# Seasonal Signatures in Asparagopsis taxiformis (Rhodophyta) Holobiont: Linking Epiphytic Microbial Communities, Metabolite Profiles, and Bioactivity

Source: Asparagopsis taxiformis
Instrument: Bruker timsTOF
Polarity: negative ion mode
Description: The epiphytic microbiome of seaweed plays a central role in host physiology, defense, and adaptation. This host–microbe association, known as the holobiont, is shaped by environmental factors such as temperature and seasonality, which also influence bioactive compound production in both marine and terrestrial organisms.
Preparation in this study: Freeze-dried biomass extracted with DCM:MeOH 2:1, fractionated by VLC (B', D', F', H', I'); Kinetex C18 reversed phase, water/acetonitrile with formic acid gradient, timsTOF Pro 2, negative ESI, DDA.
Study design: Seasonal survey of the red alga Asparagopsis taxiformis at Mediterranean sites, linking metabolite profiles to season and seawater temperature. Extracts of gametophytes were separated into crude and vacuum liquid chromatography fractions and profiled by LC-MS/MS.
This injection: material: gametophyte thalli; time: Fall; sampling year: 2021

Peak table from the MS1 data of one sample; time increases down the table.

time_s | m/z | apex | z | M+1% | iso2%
359 | 351.2180 | 2.1e3 | - | - | -
359 | 237.0982 | 1.8e3 | - | - | -
359 | 524.7330 | 1.5e3 | - | - | -
360 | 614.5983 | 4.2e3 | - | - | -
360 | 433.1602 | 4.0e3 | - | - | -
360 | 419.1825 | 3.3e3 | - | - | -
360 | 562.6317 | 3.3e3 | - | - | -
360 | 472.7520 | 2.8e3 | - | - | -
360 | 550.6806 | 2.7e3 | - | - | -
360 | 716.9264 | 2.4e3 | - | - | -
360 | 470.7541 | 2.4e3 | - | - | -
360 | 451.2082 | 2.3e3 | - | - | -
360 | 101.0607 | 1.5e3 | - | - | -
360 | 292.7648 | 1.5e3 | - | - | -
361 | 714.9269 | 2.4e3 | - | - | -
361 | 474.7496 | 2.2e3 | - | - | -
361 | 573.0347 | 1.7e3 | - | - | -
361 | 657.0167 | 1.6e3 | - | - | -
362 | 405.1665 | 3.9e3 | - | - | -
362 | 684.9523 | 3.4e3 | - | - | -
362 | 255.1599 | 3.4e3 | - | - | -
362 | 125.0247 | 2.2e3 | - | - | -
362 | 425.2545 | 1.4e3 | - | - | -
363 | 361.2019 | 4.2e3 | - | - | -
363 | 448.7704 | 4.0e3 | - | - | -
363 | 373.1405 | 3.8e3 | - | - | -
363 | 628.5785 | 3.8e3 | - | - | -
363 | 450.7679 | 3.7e3 | - | - | -
363 | 423.2023 | 3.6e3 | - | - | -
363 | 624.5827 | 3.5e3 | - | - | -
363 | 568.6667 | 2.2e3 | - | - | -
363 | 532.6913 | 1.6e3 | - | - | -
363 | 294.7623 | 1.4e3 | - | - | -
365 | 708.5665 | 1.9e3 | - | - | -
365 | 447.1345 | 1.8e3 | - | - | -
365 | 421.0515 | 1.6e3 | - | - | -
365 | 418.8319 | 1.4e3 | - | - | -
365 | 653.0456 | 1.3e3 | - | - | -
366 | 371.2803 | 3.4e3 | - | - | -
366 | 710.5649 | 2.3e3 | - | - | -
366 | 369.2286 | 1.6e3 | - | - | -
366 | 479.1664 | 1.4e3 | - | - | -
367 | 103.0036 | 2.8e3 | - | - | -
367 | 429.1292 | 1.6e3 | - | - | -
367 | 313.2384 | 1.5e3 | - | - | -
367 | 513.0925 | 1.3e3 | - | - | -
368 | 644.4877 | 2.6e3 | - | - | -
368 | 299.1633 | 2.3e3 | - | - | -
368 | 291.1601 | 2.1e3 | - | - | -
368 | 377.2442 | 1.4e3 | - | - | -
370 | 282.9561 | 2.3e3 | - | - | -
370 | 860.8495 | 2.1e3 | - | - | -
370 | 563.0160 | 1.6e3 | - | - | -
370 | 804.7877 | 1.6e3 | - | - | -
370 | 754.9206 | 1.2e3 | - | - | -
371 | 814.8617 | 3.0e3 | - | - | -
371 | 812.8645 | 3.0e3 | - | - | -
371 | 280.9585 | 2.4e3 | - | - | -
371 | 832.8628 | 1.6e3 | - | - | -
371 | 549.0009 | 1.5e3 | - | - | -
372 | 381.2279 | 3.3e3 | - | - | -
372 | 557.0417 | 2.7e3 | - | - | -
372 | 458.6724 | 1.9e3 | - | - | -
372 | 442.9895 | 1.6e3 | - | - | -
373 | 325.2020 | 4.1e3 | - | - | -
373 | 460.6710 | 2.9e3 | - | - | -
373 | 114.9341 | 2.0e3 | - | - | -
373 | 619.0405 | 1.6e3 | - | - | -
374 | 586.9546 | 3.7e3 | - | - | -
374 | 746.9187 | 2.9e3 | - | - | -
374 | 574.5010 | 2.2e3 | - | - | -
374 | 575.0511 | 1.9e3 | - | - | -
375 | 501.1114 | 3.6e3 | - | - | -
375 | 572.5025 | 3.1e3 | - | - | -
375 | 463.1720 | 3.0e3 | - | - | -
375 | 449.1554 | 2.4e3 | - | - | -
375 | 498.8933 | 2.2e3 | - | - | -
375 | 255.2332 | 1.4e3 | - | - | -
377 | 352.2130 | 3.8e3 | - | - | -
377 | 620.4942 | 2.9e3 | - | - | -
377 | 618.4907 | 2.5e3 | - | - | -
377 | 696.8570 | 2.1e3 | - | - | -
377 | 241.2177 | 1.8e3 | - | - | -
377 | 528.6787 | 1.7e3 | - | - | -
377 | 427.2695 | 1.6e3 | - | - | -
377 | 435.2495 | 1.5e3 | - | - | -
377 | 365.2334 | 1.2e3 | - | - | -
378 | 626.4957 | 3.7e3 | - | - | -
378 | 607.0412 | 1.3e3 | - | - | -
379 | 249.1500 | 3.8e3 | - | - | -
379 | 622.4967 | 3.3e3 | - | - | -
379 | 311.2230 | 3.1e3 | - | - | -
379 | 500.9045 | 2.9e3 | - | - | -
379 | 638.9869 | 2.3e3 | - | - | -
379 | 666.4764 | 2.3e3 | - | - | -
379 | 395.2435 | 2.0e3 | - | - | -
380 | 239.0598 | 3.7e3 | - | - | -
380 | 640.9838 | 1.6e3 | - | - | -
381 | 710.5120 | 2.5e3 | - | - | -
381 | 712.5129 | 2.5e3 | - | - | -
381 | 305.1759 | 1.6e3 | - | - | -
381 | 714.5109 | 1.5e3 | - | - | -
382 | 439.2700 | 2.0e3 | - | - | -
384 | 315.2541 | 2.9e3 | - | - | -
384 | 682.9390 | 2.1e3 | - | - | -
384 | 327.2542 | 2.0e3 | - | - | -
384 | 118.9269 | 1.3e3 | - | - | -
385 | 684.9363 | 2.0e3 | - | - | -
385 | 158.9391 | 1.5e3 | - | - | -
386 | 637.0532 | 2.1e3 | - | - | -
386 | 686.9670 | 1.9e3 | - | - | -
386 | 517.0477 | 1.9e3 | - | - | -
386 | 551.0150 | 1.3e3 | - | - | -
387 | 228.8133 | 4.1e3 | - | - | -
387 | 354.9015 | 2.8e3 | - | - | -
387 | 890.8608 | 1.2e3 | - | - | -
389 | 230.8112 | 3.6e3 | - | - | -
389 | 445.1614 | 3.1e3 | - | - | -
389 | 790.3872 | 2.3e3 | - | - | -
389 | 688.9627 | 2.1e3 | - | - | -
389 | 601.0315 | 2.0e3 | - | - | -
389 | 670.9571 | 1.8e3 | - | - | -
389 | 668.9582 | 1.8e3 | - | - | -
390 | 397.2593 | 2.7e3 | - | - | -
391 | 459.0422 | 1.5e3 | - | - | -
391 | 730.9236 | 1.5e3 | - | - | -
391 | 766.9001 | 1.4e3 | - | - | -
392 | 461.1559 | 2.5e3 | - | - | -
392 | 284.9723 | 1.8e3 | - | - | -
392 | 118.9267 | 1.3e3 | - | - | -
393 | 359.1607 | 3.9e3 | - | - | -
393 | 185.1547 | 2.4e3 | - | - | -
394 | 481.0610 | 3.0e3 | - | - | -
394 | 533.8871 | 2.9e3 | - | - | -
394 | 483.0586 | 2.5e3 | - | - | -
395 | 552.9511 | 2.3e3 | - | - | -
395 | 335.1860 | 2.3e3 | - | - | -
395 | 180.8270 | 2.0e3 | - | - | -
395 | 124.9243 | 1.8e3 | - | - | -
395 | 445.1255 | 1.7e3 | - | - | -
396 | 565.0319 | 2.3e3 | - | - | -
396 | 184.8228 | 2.0e3 | - | - | -
396 | 126.9207 | 1.6e3 | - | - | -
396 | 282.9744 | 1.6e3 | - | - | -
398 | 622.9929 | 2.2e3 | - | - | -
398 | 431.1718 | 1.7e3 | - | - | -
398 | 160.8432 | 1.5e3 | - | - | -
398 | 379.2497 | 1.2e3 | - | - | -
399 | 265.1089 | 2.5e3 | - | - | -
399 | 812.8471 | 2.4e3 | - | - | -
399 | 409.2606 | 1.8e3 | - | - | -
401 | 810.8491 | 2.7e3 | - | - | -
401 | 828.3884 | 2.5e3 | - | - | -
401 | 818.4005 | 2.3e3 | - | - | -
401 | 240.7517 | 2.2e3 | - | - | -
401 | 238.7535 | 2.1e3 | - | - | -
401 | 513.0708 | 1.7e3 | - | - | -
401 | 747.9570 | 1.7e3 | - | - | -
402 | 350.2336 | 2.9e3 | - | - | -
402 | 485.0471 | 2.3e3 | - | - | -
402 | 313.2385 | 1.7e3 | - | - | -
402 | 453.2860 | 1.3e3 | - | - | -
402 | 236.1058 | 1.1e3 | - | - | -
403 | 297.1535 | 3.7e3 | - | - | -
403 | 662.8975 | 2.5e3 | - | - | -
403 | 535.9031 | 1.9e3 | - | - | -
403 | 307.1870 | 1.8e3 | - | - | -
404 | 236.0928 | 3.3e3 | - | - | -
404 | 718.4611 | 2.7e3 | - | - | -
404 | 714.4644 | 2.3e3 | - | - | -
404 | 894.8114 | 1.9e3 | - | - | -
404 | 295.2280 | 1.7e3 | - | - | -
404 | 356.9168 | 1.7e3 | - | - | -
406 | 385.2959 | 3.3e3 | - | - | -
406 | 433.1412 | 2.2e3 | - | - | -
406 | 554.9672 | 1.9e3 | - | - | -
407 | 516.6807 | 3.7e3 | - | - | -
407 | 282.8435 | 3.0e3 | - | - | -
407 | 431.1439 | 2.6e3 | - | - | -
407 | 430.7596 | 2.2e3 | - | - | -
407 | 258.9076 | 1.7e3 | - | - | -
409 | 644.6053 | 3.9e3 | - | - | -
409 | 728.5265 | 3.8e3 | - | - | -
409 | 646.6030 | 3.5e3 | - | - | -
409 | 556.6742 | 2.9e3 | - | - | -
409 | 562.6702 | 2.3e3 | - | - | -
409 | 674.9723 | 1.4e3 | - | - | -
409 | 158.9393 | 1.3e3 | - | - | -
410 | 328.8045 | 2.4e3 | - | - | -
410 | 526.7358 | 1.9e3 | - | - | -
410 | 288.7786 | 1.8e3 | - | - | -
410 | 356.7994 | 1.8e3 | - | - | -
410 | 806.9753 | 1.5e3 | - | - | -
410 | 524.7377 | 1.5e3 | - | - | -
410 | 636.5512 | 1.4e3 | - | - | -
410 | 516.6528 | 1.4e3 | - | - | -
411 | 349.1383 | 3.7e3 | - | - | -
411 | 351.1365 | 3.2e3 | - | - | -
411 | 373.1179 | 3.0e3 | - | - | -
411 | 371.1206 | 2.9e3 | - | - | -
